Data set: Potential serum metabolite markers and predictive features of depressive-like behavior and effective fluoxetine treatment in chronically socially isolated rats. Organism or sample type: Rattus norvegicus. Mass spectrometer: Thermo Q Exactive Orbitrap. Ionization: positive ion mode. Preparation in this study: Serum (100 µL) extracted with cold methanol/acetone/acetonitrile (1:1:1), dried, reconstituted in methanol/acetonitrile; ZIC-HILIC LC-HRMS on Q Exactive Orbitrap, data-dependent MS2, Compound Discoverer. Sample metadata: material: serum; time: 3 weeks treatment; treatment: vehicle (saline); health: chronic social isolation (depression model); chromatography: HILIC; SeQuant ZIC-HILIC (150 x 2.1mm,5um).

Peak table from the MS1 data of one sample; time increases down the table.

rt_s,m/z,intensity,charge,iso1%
380,172.9560,2.7e4,-,-
380,369.3516,2.6e4,-,-
380,79.9895,2.6e4,-,-
383,316.2472,1.2e6,1,19
383,116.1067,6.3e5,1,8
383,260.2213,9.0e4,-,-
383,768.5492,4.0e4,-,-
383,158.0961,3.8e4,-,-
383,131.1622,3.4e4,-,-
383,690.5034,3.2e4,-,-
387,314.2315,1.6e6,1,17
387,191.0618,8.4e5,-,-
387,108.0805,5.1e5,-,-
387,151.1227,5.1e5,-,-
387,193.0588,2.5e5,-,-
387,134.0961,1.6e5,-,-
387,143.0069,1.5e5,-,-
387,160.0965,1.2e5,-,-
387,124.0867,7.5e4,-,-
387,213.9825,6.1e4,-,-
387,82.0525,3.9e4,-,-
390,533.3240,6.4e5,-,-
390,141.0098,5.2e5,-,-
390,480.2762,3.1e5,-,-
390,118.0648,2.9e5,-,-
390,255.0913,2.6e5,-,-
390,516.2975,2.1e5,-,-
390,63.5223,1.8e5,-,-
390,125.1070,1.4e5,-,-
390,165.0462,1.3e5,-,-
390,256.0764,1.3e5,-,-
390,233.1282,1.2e5,-,-
390,182.0363,1.1e5,-,-
390,218.0728,7.5e4,-,-
390,64.0216,6.5e4,-,-
390,201.1675,5.9e4,-,-
390,203.0252,5.8e4,-,-
390,110.0599,4.0e4,-,-
393,60.0446,1.3e6,-,-
393,158.1536,5.4e5,-,-
393,358.1848,2.8e5,-,-
393,186.0671,2.4e5,-,-
393,220.0518,1.8e5,-,-
393,97.0758,1.8e5,-,-
393,328.3200,6.3e4,-,-
393,222.0494,6.0e4,-,-
393,257.0873,5.5e4,-,-
396,242.1742,8.3e5,1,17
396,64.0159,3.8e5,-,-
396,142.1223,3.2e5,-,-
396,172.0964,2.6e5,-,-
396,128.1067,2.5e5,-,-
396,139.0306,2.4e5,-,-
396,242.0881,1.9e5,-,-
396,154.0227,1.7e5,-,-
396,240.1052,1.5e5,-,-
396,194.0727,1.5e5,-,-
396,83.0508,1.2e5,-,-
396,312.2159,1.2e5,-,-
396,187.0305,1.2e5,-,-
396,240.1772,1.1e5,-,-
396,152.0615,1.0e5,-,-
396,111.0550,8.3e4,-,-
396,240.1122,8.3e4,-,-
396,91.9501,7.2e4,-,-
396,312.1100,6.8e4,-,-
396,127.0537,6.6e4,-,-
396,144.0566,6.4e4,-,-
396,62.0368,6.3e4,-,-
396,240.0383,5.8e4,-,-
396,91.0534,5.5e4,-,-
396,223.9879,5.2e4,-,-
396,139.0538,4.7e4,-,-
396,184.9852,4.5e4,-,-
396,370.9997,4.4e4,-,-
396,109.0758,3.8e4,-,-
400,181.0410,1.5e6,1,10
400,128.0618,1.4e6,1,12
400,102.0660,1.4e6,1,3
400,144.9819,1.3e6,-,-
400,132.1016,1.3e6,-,-
400,179.0254,1.3e6,1,10
400,241.0759,1.2e6,-,-
400,116.0619,9.0e5,1,11
400,117.0696,8.7e5,1,11
400,84.0805,8.1e5,-,-
400,170.0722,7.8e5,1,11
400,60.0186,7.4e5,-,-
400,152.0258,7.3e5,-,-
400,242.0621,5.7e5,-,-
400,204.0571,5.2e5,-,-
400,182.0960,4.8e5,-,-
400,242.0649,4.7e5,-,-
400,243.0726,4.1e5,-,-
400,224.0945,4.1e5,-,-
400,200.1641,3.6e5,-,-
400,162.0226,3.6e5,-,-
400,149.0149,3.5e5,-,-
400,246.0671,3.4e5,-,-
400,169.0643,3.2e5,-,-
400,105.0421,3.1e5,-,-
400,67.0417,3.0e5,-,-
400,188.1277,2.8e5,-,-
400,60.5178,2.6e5,-,-
400,213.1227,2.2e5,-,-
400,423.1334,2.2e5,-,-
400,156.0806,2.2e5,-,-
400,140.0259,1.6e5,-,-
400,164.0198,1.6e5,-,-
400,264.0772,1.6e5,-,-
400,206.0542,1.5e5,-,-
400,167.0619,1.4e5,-,-
400,489.7955,1.3e5,-,-
400,248.0641,1.3e5,-,-
400,85.0669,1.3e5,-,-
400,131.0852,1.2e5,-,-
400,167.0255,1.2e5,-,-
400,381.0280,1.1e5,-,-
400,60.2693,1.1e5,-,-
400,170.1172,1.0e5,-,-
400,137.0141,9.6e4,-,-
400,111.0438,9.4e4,-,-
400,190.0413,9.1e4,-,-
400,69.0447,8.5e4,-,-
400,178.0413,8.4e4,-,-
400,479.1487,8.1e4,-,-
400,213.0669,7.2e4,-,-
400,77.0376,7.1e4,-,-
400,129.0695,7.0e4,-,-
400,101.0372,7.0e4,-,-
400,340.0018,6.8e4,-,-
400,197.0005,6.8e4,-,-
400,175.0306,6.3e4,-,-
400,106.0649,6.2e4,-,-
400,196.0697,5.5e4,-,-
400,393.1559,5.3e4,-,-
400,169.0223,5.2e4,-,-
400,105.0445,5.0e4,-,-
400,131.0727,4.9e4,-,-
400,201.9906,4.2e4,-,-
403,457.1833,8.0e5,-,-
403,184.0634,4.8e5,-,-
403,218.1131,3.2e5,-,-
403,201.0867,2.1e5,-,-
403,292.2470,1.4e5,-,-
403,100.1118,4.4e4,-,-
403,60.0809,4.3e4,-,-
406,272.2576,5.5e5,-,-
406,286.2003,4.9e5,-,-
406,88.1118,1.3e5,-,-
406,489.3125,8.0e4,2,95
410,192.1128,2.0e5,-,-
410,806.6034,1.7e5,-,-
410,274.2007,1.4e5,-,-
410,209.1279,6.2e4,-,-
413,748.5248,9.0e5,1,45
413,780.5881,6.9e5,1,43
413,776.5561,5.5e5,-,-
413,778.5721,4.4e5,1,41
413,808.6180,1.4e5,1,64
413,330.2266,9.0e4,-,-
416,340.1017,1.5e6,1,18
416,627.5331,9.6e5,1,46
416,724.5255,7.8e5,1,47
416,533.3243,6.0e5,-,-
416,164.0702,1.3e5,-,-
416,262.1278,1.1e5,-,-
420,83.0577,1.3e6,-,-
420,132.1017,1.3e6,-,-
420,876.5572,1.3e6,1,55
420,240.0682,8.4e5,-,-
420,242.0701,6.8e5,-,-
420,599.5019,6.0e5,1,37
420,887.5612,4.6e5,1,48
420,101.0708,4.1e5,-,-
420,766.5355,4.0e5,1,52
420,195.0532,2.5e5,-,-
420,83.0686,2.4e5,-,-
420,351.0158,2.4e5,-,-
420,859.5308,2.0e5,-,-
420,83.0513,1.8e5,-,-
420,579.1727,1.7e5,-,-
420,890.5722,1.4e5,-,-
420,169.0418,1.4e5,-,-
420,240.1197,1.2e5,-,-
420,131.0853,9.5e4,-,-
420,746.5106,5.4e4,-,-
423,84.0806,1.4e6,-,-
423,740.5204,1.1e6,-,-
423,179.0617,8.6e5,1,11
423,754.5708,8.3e5,1,44
423,225.0674,6.3e5,-,-
423,726.5401,6.0e5,-,-
423,742.5352,5.1e5,1,46
423,782.6022,5.0e5,1,41
423,885.5458,3.7e5,1,48
423,243.0726,2.2e5,-,-
423,728.5562,2.1e5,-,-
423,625.5175,1.8e5,1,39
423,810.6328,1.8e5,-,-
423,83.0522,1.5e5,-,-
423,189.0462,1.3e5,-,-
423,601.5164,1.3e5,1,34
423,128.0154,1.2e5,-,-
423,165.0462,1.2e5,-,-
423,140.0259,1.2e5,-,-
423,218.0365,9.1e4,-,-
423,371.3703,6.9e4,-,-
423,369.3517,4.7e4,-,-
423,182.0090,3.9e4,-,-
426,852.5571,7.5e5,1,53
426,880.5880,5.4e5,1,44
426,575.5020,3.5e5,1,45
426,796.5823,2.5e5,1,53
426,702.5408,2.3e5,-,-
426,857.5144,1.6e5,-,-
426,794.5656,1.4e5,1,58
426,792.5509,1.2e5,-,-
430,716.5206,1.3e6,1,41
430,444.3673,7.5e5,-,-
430,718.5356,5.9e5,1,37
430,442.3514,5.3e5,-,-
430,764.5197,4.5e5,1,52
430,174.1485,4.0e5,-,-
430,252.0778,3.9e5,-,-
430,160.1329,3.8e5,-,-
430,258.1692,2.9e5,-,-
430,603.5334,2.4e5,1,48
430,414.3203,2.3e5,-,-
430,835.5306,2.2e5,-,-
430,730.5710,2.1e5,1,53
430,440.3360,1.9e5,-,-
430,758.6027,1.9e5,-,-
430,863.5598,8.9e4,-,-
430,61.0405,7.2e4,-,-
430,738.5034,4.9e4,-,-
430,325.1749,4.4e4,-,-
430,326.3773,3.4e4,-,-
433,416.3359,5.7e5,-,-
433,386.2891,3.2e5,-,-
433,87.0914,2.5e5,-,-
433,247.1672,1.9e5,-,-
433,772.5824,1.6e5,-,-
433,412.3046,1.4e5,-,-
433,83.0803,1.2e5,-,-
433,100.1118,9.3e4,-,-
433,85.0840,8.2e4,-,-
433,76.0392,6.7e4,-,-
433,883.5277,6.4e4,-,-
433,133.0625,4.4e4,-,-
437,312.1103,1.2e6,1,12
437,129.1020,3.5e5,-,-
437,202.1434,3.4e5,-,-
437,146.0598,2.0e5,-,-
437,168.1379,1.6e5,-,-
437,318.1242,1.6e5,-,-
437,203.1175,1.4e5,-,-
437,214.1434,9.8e4,-,-
437,80.0495,7.9e4,-,-
437,254.1376,7.3e4,-,-
437,212.1489,4.0e4,-,-
440,266.1380,1.4e6,1,21
440,244.1538,1.1e6,-,-
440,174.1235,8.7e5,-,-
440,99.0803,5.1e5,-,-
440,388.3048,5.1e5,-,-
440,280.1536,5.0e5,-,-
440,88.0755,4.0e5,-,-
440,770.5665,3.6e5,1,49
440,328.2109,1.5e5,-,-
440,518.3160,1.2e5,2,51
440,153.1019,1.2e5,-,-
440,124.0755,8.7e4,-,-
440,233.1279,7.5e4,-,-
440,167.1177,7.0e4,-,-
440,261.1227,6.9e4,-,-
440,170.0809,5.6e4,-,-
440,103.9551,4.8e4,-,-
440,318.2993,3.5e4,-,-
443,110.0198,1.0e6,-,-
443,174.1122,3.7e5,-,-
443,333.1357,3.2e5,-,-
443,358.2580,1.3e5,-,-
443,356.1330,1.2e5,-,-
447,316.2110,7.7e5,-,-
447,166.0530,5.1e5,-,-
447,178.1434,5.0e5,-,-
447,224.0947,4.6e5,-,-
447,364.1379,2.9e5,1,14
447,360.2735,2.7e5,-,-
447,186.1485,1.9e5,-,-
447,833.5126,1.6e5,-,-
447,135.0915,1.4e5,-,-
447,126.0218,7.8e4,-,-
447,123.0914,5.7e4,-,-
447,100.0789,4.7e4,-,-
450,144.9819,1.6e6,1,5
450,118.1224,9.2e5,-,-
450,162.1121,5.4e5,-,-
450,233.1515,4.6e5,-,-
450,223.0516,4.0e5,-,-
450,85.0282,3.8e5,-,-
450,256.1090,2.7e5,1,22
450,540.3291,2.4e5,2,75
450,127.0863,1.9e5,-,-
450,431.0964,1.9e5,-,-
450,134.1173,1.6e5,-,-
450,284.3302,1.6e5,-,-
450,810.5259,1.4e5,-,-
450,131.5333,1.2e5,-,-
450,213.9824,7.6e4,-,-
450,368.4239,7.2e4,-,-
450,496.3019,7.0e4,-,-
450,186.9807,5.8e4,-,-
450,224.1277,5.6e4,-,-
450,137.9981,4.7e4,-,-
450,130.0609,4.4e4,-,-
450,140.0700,4.1e4,-,-
450,165.1020,3.8e4,-,-
450,183.0096,3.3e4,-,-
450,195.1126,3.1e4,-,-
453,335.0210,1.3e6,1,14
453,414.9776,1.2e6,1,16
453,476.2760,1.1e6,1,21
453,356.2421,1.1e6,-,-
453,459.2495,8.8e5,1,26
453,432.0043,3.1e5,-,-
453,255.0645,3.1e5,-,-
453,104.0704,2.8e5,-,-
453,441.2390,2.4e5,1,30
453,99.0915,2.3e5,-,-
453,788.5419,1.9e5,1,55
453,194.1172,1.7e5,-,-
453,790.5565,1.5e5,-,-
453,349.0513,1.4e5,-,-
453,287.2359,1.3e5,-,-
453,258.1341,1.2e5,-,-
453,840.5718,9.3e4,1,55
453,138.0911,7.7e4,-,-
453,210.1121,6.1e4,-,-
453,391.2832,5.2e4,-,-
453,137.0706,2.7e4,-,-
456,258.1077,1.6e6,-,-
456,102.0912,9.2e5,-,-
456,319.1643,8.8e5,-,-
456,332.2431,4.5e5,-,-
456,184.1329,1.9e5,-,-
456,190.1434,1.7e5,-,-
456,109.5214,1.2e5,-,-
456,125.1071,8.1e4,-,-
456,98.9840,6.4e4,-,-
456,169.9770,5.9e4,-,-
456,226.1070,3.5e4,-,-
460,435.2495,3.9e5,1,20
460,452.2761,3.7e5,-,-
460,417.2392,2.1e5,1,27
460,141.1132,1.9e5,-,-
460,156.0652,1.6e5,-,-
460,302.1952,1.5e5,-,-
460,148.1330,1.3e5,-,-
460,201.0866,1.1e5,-,-
460,113.0536,1.1e5,-,-
460,178.0859,9.0e4,-,-
460,89.5065,8.5e4,-,-
460,428.2763,8.1e4,-,-
460,122.0267,7.3e4,-,-
460,112.0755,6.4e4,-,-
460,172.1329,5.0e4,-,-
460,131.0895,3.8e4,-,-
463,204.0863,1.2e6,-,-
463,74.0963,1.1e6,-,-
463,123.0550,7.6e5,1,8
463,222.0968,7.6e5,-,-
463,186.0758,6.6e5,-,-
463,138.0547,4.5e5,-,-
463,144.0653,4.4e5,-,-
463,156.1016,4.2e5,-,-
463,84.0442,3.3e5,-,-
463,311.1593,3.2e5,-,-
463,64.0159,3.0e5,-,-
463,158.1537,2.9e5,-,-
463,105.0422,2.6e5,-,-
463,126.0548,2.1e5,-,-
463,562.3421,2.0e5,2,62
463,259.9296,1.9e5,-,-
463,276.0166,1.8e5,-,-
463,168.0652,1.5e5,-,-
463,100.0720,1.4e5,-,-
463,393.2389,1.2e5,-,-
463,114.0548,1.0e5,-,-
463,126.0660,7.9e4,-,-
463,100.0786,7.7e4,-,-
463,457.2332,7.5e4,-,-
463,60.0558,7.3e4,-,-
463,184.0965,5.0e4,-,-
466,128.0703,9.5e5,1,6
466,101.0789,8.0e5,-,-
466,88.0391,6.7e5,-,-
466,73.0760,6.1e5,-,-
466,130.1588,4.9e5,-,-
